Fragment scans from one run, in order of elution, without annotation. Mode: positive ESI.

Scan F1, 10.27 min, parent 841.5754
Dominant at m/z 87.045, 203.130.
Major at m/z 115.075, 175.133, 200.125, 204.132, 234.181, 258.163, 261.174, 284.961, 296.995, 319.210, 341.197, 417.237, 475.283, 554.683, 649.423, 765.493.

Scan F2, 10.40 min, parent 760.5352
Dominant at m/z 115.076, 157.127, 158.965, 226.953, 727.497.
Major at m/z 117.086, 159.134, 165.082, 172.094, 181.187, 221.071, 425.221, 569.851, 700.999, 757.489, 757.529, 758.015, 758.380.

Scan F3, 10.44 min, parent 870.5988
Dominant at m/z 203.127.
Major at m/z 87.044, 145.086, 201.122, 214.141, 215.165, 216.928, 218.923, 226.955, 229.143, 258.157, 262.174, 341.189, 391.222, 399.235, 417.249, 476.299, 481.293.

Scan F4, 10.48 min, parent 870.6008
Dominant at m/z 87.045, 88.047, 200.125, 203.127, 229.143, 319.213, 475.281, 765.501.
Major at m/z 132.989, 145.088, 175.137, 231.095, 233.179, 261.166, 341.196, 357.195, 533.329, 850.075.

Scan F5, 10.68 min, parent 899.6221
Dominant at m/z 87.044, 117.092, 200.124, 203.129, 226.951, 475.288.
Major at m/z 88.047, 145.081, 158.967, 229.148, 233.179, 261.169, 319.212, 341.196, 417.246, 476.288, 591.375, 707.449.

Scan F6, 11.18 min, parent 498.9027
Dominant at m/z 158.964, 226.952.
Major at m/z 80.951, 90.978, 136.964, 148.986, 179.018, 216.931, 227.870, 232.060, 261.070, 294.142, 296.989, 316.172, 327.219, 365.105, 381.241, 428.284.

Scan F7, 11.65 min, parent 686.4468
Dominant at m/z 686.439.
Major at m/z 107.966, 157.127, 158.963, 162.997, 175.035, 245.002, 281.003, 316.201, 345.181, 349.086, 357.218, 415.168, 476.330, 549.256, 559.427, 681.209, 684.456.

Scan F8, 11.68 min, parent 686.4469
Dominant at m/z 158.966, 226.955, 686.447.
Major at m/z 107.966, 148.986, 200.125, 216.972, 243.944, 275.122, 315.066, 343.222, 385.242, 423.272, 423.776, 483.219, 487.217, 534.331, 649.437.

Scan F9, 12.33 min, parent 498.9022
Dominant at m/z 90.978, 158.964, 226.953.
Major at m/z 64.046, 91.983, 163.002, 184.981, 186.114, 230.987, 231.088, 299.045, 344.220, 365.107.
Minor at m/z 140.111, 148.982, 172.101, 213.013, 216.921.

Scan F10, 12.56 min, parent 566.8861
Dominant at m/z 226.952.
Major at m/z 158.966, 162.997, 177.020.
Minor at m/z 85.104, 107.964, 158.989, 185.892, 203.103, 225.117, 267.051, 267.123, 297.105, 327.014, 357.013, 401.256, 416.964, 441.257.

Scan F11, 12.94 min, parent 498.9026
Dominant at m/z 90.978, 158.964.
Major at m/z 156.988, 161.021, 172.100, 184.893, 213.013, 226.951, 227.954, 254.107.
Minor at m/z 100.077, 148.986, 163.002, 230.991, 270.196, 361.126, 365.110, 397.186.

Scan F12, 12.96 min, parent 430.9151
Dominant at m/z 158.964, 365.109.
Major at m/z 90.977, 161.018, 213.011, 226.955, 366.109, 428.305, 429.281.
Minor at m/z 148.981, 163.010, 221.069, 228.967, 280.158, 308.301, 349.147, 402.282, 429.334.

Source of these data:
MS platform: maXis
Sample: run type: blank; method: RPLC positive mode, maXis impact HD
Dataset: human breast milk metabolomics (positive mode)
